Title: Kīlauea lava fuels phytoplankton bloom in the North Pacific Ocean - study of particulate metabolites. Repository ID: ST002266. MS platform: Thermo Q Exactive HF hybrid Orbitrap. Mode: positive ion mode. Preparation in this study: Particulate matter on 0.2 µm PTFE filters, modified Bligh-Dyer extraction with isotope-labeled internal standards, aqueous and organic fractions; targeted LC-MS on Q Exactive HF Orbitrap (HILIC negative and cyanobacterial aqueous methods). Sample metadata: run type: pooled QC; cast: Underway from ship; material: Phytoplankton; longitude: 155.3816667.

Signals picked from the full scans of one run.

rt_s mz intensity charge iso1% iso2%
469 156.991 2.0e5 - - -
469 309.131 1.0e5 - - -
469 113.060 6.6e4 - - -
469 357.169 6.1e4 - - -
469 589.302 4.5e4 - - -
470 304.176 5.8e4 - - -
470 119.085 3.4e4 - - -
470 111.522 4.6e4 - - -
470 276.015 5.8e4 - - -
471 125.038 1.2e5 - - -
471 99.014 3.3e4 - - -
471 102.092 6.6e4 - - -
471 156.991 1.8e5 - - -
472 214.986 4.9e4 - - -
472 94.547 1.5e5 - - -
472 197.020 5.0e4 - - -
473 114.017 3.6e4 - - -
473 102.027 7.5e4 - - -
474 199.029 5.5e5 - - -
474 265.104 1.1e5 - - -
474 262.238 8.8e4 - - -
475 200.991 4.9e4 - - -
475 94.546 1.4e5 - - -
475 214.986 4.9e4 - - -
475 208.597 3.8e4 - - -
476 111.021 5.2e5 - - -
476 272.186 2.3e5 1 15 -
476 156.991 2.2e5 - - -
476 102.041 8.0e4 - - -
476 102.092 7.1e4 - - -
476 195.102 4.5e4 - - -
476 197.020 4.3e4 - - -
476 144.995 3.9e4 - - -
476 122.556 3.7e4 - - -
476 255.159 8.4e5 1 16 -
476 300.217 1.1e5 1 24 -
476 153.993 1.1e5 - - -
476 195.138 9.3e4 - - -
476 141.983 4.8e4 - - -
476 127.112 4.6e4 - - -
476 102.028 7.2e4 - - -
476 317.211 3.7e4 - - -
477 151.148 3.4e4 - - -
477 348.202 7.6e4 - - -
477 353.157 4.4e4 - - -
477 200.033 4.4e4 - - -
477 144.971 3.5e4 - - -
477 102.042 8.2e4 - - -
478 198.185 9.7e4 - - -
478 122.539 3.7e4 - - -
478 244.191 8.9e5 1 13 -
478 289.249 9.8e4 - - -
478 266.173 7.3e4 - - -
478 102.092 6.6e4 - - -
478 180.175 5.8e4 - - -
479 358.175 4.3e4 - - -
479 131.035 3.9e4 - - -
479 111.021 4.6e5 - - -
479 167.548 6.1e4 - - -
480 111.522 5.5e4 - - -
480 102.092 6.5e4 - - -
480 351.159 4.3e4 - - -
480 353.232 3.3e4 - - -
480 199.988 8.0e5 1 6 -
480 231.159 7.0e4 - - -
481 111.021 4.5e5 - - -
482 197.020 4.8e4 - - -
482 122.557 3.5e4 - - -
482 150.027 3.4e4 - - -
482 99.014 3.9e4 - - -
482 111.021 4.8e5 - - -
482 94.546 1.5e5 - - -
482 102.041 7.2e4 - - -
482 122.538 3.3e4 - - -
483 149.023 3.5e5 - - -
483 167.548 7.1e4 - - -
483 102.027 6.9e4 - - -
483 222.597 6.1e4 - - -
483 113.036 1.1e5 - - -
483 188.563 2.8e5 - - -
483 95.050 2.6e5 - - -
483 274.090 4.1e4 - - -
484 209.077 9.4e4 - - -
484 171.006 2.0e5 - - -
484 111.023 3.5e4 - - -
485 156.991 2.0e5 - - -
485 111.522 4.9e4 - - -
485 122.019 3.4e4 - - -
485 94.546 1.6e5 - - -
485 127.112 4.0e4 - - -
485 102.092 7.6e4 - - -
485 218.157 4.7e4 - - -
486 179.107 3.8e4 - - -
486 188.563 2.3e5 - - -
486 95.050 2.9e5 - - -
487 156.991 1.9e5 - - -
487 102.027 8.4e4 - - -
487 144.971 3.8e4 - - -
487 101.769 3.4e4 - - -
487 144.994 4.3e4 - - -
487 139.029 3.6e4 - - -
487 122.538 3.6e4 - - -
487 102.041 8.7e4 - - -
487 200.991 5.0e4 - - -
487 122.557 4.3e4 - - -
488 183.989 5.2e4 - - -
488 141.983 3.8e4 - - -
488 102.092 7.7e4 - - -
489 111.021 4.9e5 - - -
489 197.020 5.3e4 - - -
489 222.599 4.8e4 - - -
490 141.983 3.7e4 - - -
490 295.227 3.6e4 - - -
491 111.522 5.0e4 - - -
491 181.159 3.5e4 - - -
491 199.169 4.8e4 - - -
492 226.199 5.2e4 - - -
492 158.003 4.3e5 - - -
492 95.050 2.6e5 - - -
492 285.137 9.0e4 - - -
492 331.248 4.0e4 - - -
493 209.077 7.4e4 - - -
493 102.092 7.0e4 - - -
493 277.143 4.6e4 - - -
493 325.125 3.5e4 - - -
493 215.980 2.1e5 - - -
493 172.115 4.3e4 - - -
493 225.149 3.6e4 - - -
494 95.050 2.2e5 - - -
495 102.092 6.9e4 - - -
495 102.042 7.1e4 - - -
495 116.053 1.4e5 - - -
496 141.983 5.5e4 - - -
497 286.942 1.7e5 - - -
497 183.139 1.2e5 - - -
497 183.136 6.3e4 - - -
497 94.546 1.6e5 - - -
497 181.048 1.3e5 - - -
497 126.005 6.9e4 - - -
497 222.599 5.4e4 - - -
497 222.597 5.9e4 - - -
498 225.196 3.2e5 - - -
498 102.042 7.6e4 - - -
498 214.986 4.5e4 - - -
498 122.557 3.8e4 - - -
498 123.547 3.8e4 - - -
498 283.142 3.7e4 - - -
498 132.035 3.6e4 - - -
498 172.038 4.0e4 - - -
498 224.166 3.4e4 - - -
499 102.092 6.5e4 - - -
499 141.983 4.3e4 - - -
499 144.971 3.4e4 - - -
499 95.044 4.8e5 - - -
499 94.546 3.4e5 - - -
499 192.062 2.1e5 1 12 15
499 156.991 1.7e5 - - -
499 151.005 4.0e4 - - -
499 194.010 3.6e4 - - -
499 95.546 3.5e4 - - -
500 184.133 4.2e4 - - -
500 181.090 1.1e5 2 30 -
501 102.092 5.4e4 - - -
501 99.014 3.3e4 - - -
501 167.548 8.8e4 - - -
502 156.991 2.1e5 - - -
502 183.136 5.6e4 - - -
503 111.522 3.4e4 - - -
503 102.301 3.3e4 - - -
503 260.258 3.6e4 - - -
504 111.021 4.5e5 - - -
504 223.162 2.3e5 - - -
504 222.597 6.1e4 - - -
504 188.563 2.1e5 - - -
504 102.092 6.3e4 - - -
504 109.042 9.7e4 - - -
504 102.043 5.0e4 - - -
504 141.983 4.4e4 - - -
505 95.050 2.3e5 1 9 -
505 111.522 5.2e4 - - -
505 141.983 4.3e4 - - -
505 111.092 4.2e4 - - -
506 147.008 3.6e4 - - -
506 274.090 3.7e4 - - -
506 179.126 3.5e4 - - -
506 188.563 2.2e5 - - -
506 156.991 1.8e5 - - -
506 102.041 8.1e4 - - -
506 144.994 4.0e4 - - -
507 139.029 3.5e4 - - -
507 111.021 4.6e5 - - -
507 95.050 2.2e5 - - -
508 228.196 3.4e5 1 13 -
508 94.547 1.4e5 - - -
508 102.092 7.3e4 - - -
508 102.301 3.7e4 - - -
508 101.769 3.5e4 - - -
508 156.991 1.7e5 - - -
508 99.014 3.5e4 - - -
508 102.027 9.1e4 - - -
